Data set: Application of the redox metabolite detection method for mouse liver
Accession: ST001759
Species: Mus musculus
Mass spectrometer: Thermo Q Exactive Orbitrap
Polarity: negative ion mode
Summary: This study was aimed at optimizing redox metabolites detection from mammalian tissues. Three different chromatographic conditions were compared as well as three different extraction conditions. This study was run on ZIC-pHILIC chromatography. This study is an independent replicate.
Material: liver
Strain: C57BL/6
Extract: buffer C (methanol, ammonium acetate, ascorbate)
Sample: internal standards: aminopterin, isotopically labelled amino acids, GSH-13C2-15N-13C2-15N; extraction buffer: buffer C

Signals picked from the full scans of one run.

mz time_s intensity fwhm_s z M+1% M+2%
394.965 9 2.3e4 5 - - -
114.056 9 2.1e4 9 - - -
216.854 11 5.9e4 5 - - -
94.030 11 2.3e4 9 - - -
143.916 12 3.7e4 15 - - -
94.977 14 2.1e4 14 - - -
137.941 15 4.0e4 33 - - -
141.020 15 2.4e4 6 - - -
141.056 15 2.3e4 17 - - -
159.103 17 2.2e4 21 - - -
194.989 18 2.1e4 9 - - -
93.019 21 3.3e4 15 - - -
107.934 21 2.6e4 45 - - -
149.061 21 2.3e4 63 - - -
207.139 23 3.3e4 30 - - -
94.984 26 2.5e4 9 - - -
93.019 27 3.4e4 12 - - -
86.000 29 9.9e4 29 - - -
144.976 29 2.4e4 15 - - -
123.045 29 2.1e4 8 - - -
96.978 30 9.2e4 20 - - -
260.929 30 3.4e4 50 - - -
167.038 32 2.1e4 23 - - -
86.025 33 2.3e4 17 - - -
223.134 35 3.0e4 6 - - -
156.952 36 2.2e4 23 - - -
105.989 38 3.3e4 23 - - -
136.975 38 2.6e4 9 - - -
227.129 38 2.2e4 6 - - -
394.966 38 2.2e4 5 - - -
94.978 38 2.1e4 17 - - -
149.995 39 3.5e4 98 - - -
297.917 39 2.7e4 27 - - -
153.992 39 2.6e4 42 - - -
159.103 41 2.4e4 15 - - -
183.139 41 2.1e4 6 - - -
94.030 42 2.2e4 14 - - -
199.134 44 2.3e4 53 - - -
165.997 50 2.1e4 14 - - -
144.976 52 2.2e4 30 - - -
169.087 53 4.5e4 14 - - -
154.015 55 3.2e4 14 - - -
232.925 58 2.7e4 40 - - -
130.051 61 2.6e4 35 - - -
115.004 62 2.3e4 92 - - -
97.030 62 2.3e4 27 - - -
201.113 65 2.2e4 21 - - -
93.019 68 3.7e4 30 - - -
199.134 71 2.3e4 39 - - -
167.037 71 2.1e4 9 - - -
96.977 73 9.3e4 9 - - -
156.942 73 2.4e4 9 - - -
280.903 76 3.8e4 51 - - -
162.093 76 2.6e4 11 - - -
123.009 76 2.5e4 24 - - -
180.034 76 2.4e4 45 - - -
143.035 77 2.9e4 35 - - -
96.977 79 9.1e4 6 - - -
145.087 79 2.1e4 33 - - -
122.968 80 9.7e4 72 - - -
105.989 80 4.6e4 66 - - -
130.993 80 2.4e4 50 - - -
72.970 80 2.2e4 15 - - -
141.019 80 2.1e4 45 - - -
336.870 82 2.3e4 8 - - -
101.981 83 2.3e4 39 - - -
116.072 83 2.1e4 9 - - -
194.940 83 2.1e4 24 - - -
251.165 85 2.2e4 7 - - -
93.035 86 1.5e5 188 - - -
169.098 86 4.1e4 119 - - -
223.077 86 2.5e4 6 - - -
350.871 88 3.2e4 3 - - -
197.958 88 2.1e4 72 - - -
86.000 89 1.5e5 74 - - -
154.943 89 3.5e4 63 - - -
80.012 89 2.4e4 21 - - -
159.066 91 2.6e4 63 - - -
152.035 92 2.2e4 18 - - -
400.868 92 2.1e4 12 - - -
146.966 94 1.9e5 68 - - -
206.047 94 2.1e4 11 - - -
426.860 95 2.3e4 15 - - -
179.056 98 2.8e4 17 - - -
153.992 100 2.6e4 17 - - -
125.061 100 2.6e4 36 - - -
182.010 101 3.2e4 24 - - -
292.192 101 2.3e4 5 - - -
130.993 101 2.2e4 9 - - -
153.092 101 2.1e4 8 - - -
157.051 101 2.1e4 38 - - -
114.936 103 5.2e4 20 - - -
93.019 103 3.3e4 15 - - -
251.096 103 2.2e4 12 - - -
461.249 104 1.2e5 6 2 55 -
404.761 104 1.0e5 7 - - -
793.507 104 1.0e5 8 1 36 -
841.508 104 9.5e4 8 1 43 -
769.508 104 9.2e4 9 1 47 -
791.492 104 7.4e4 9 1 59 -
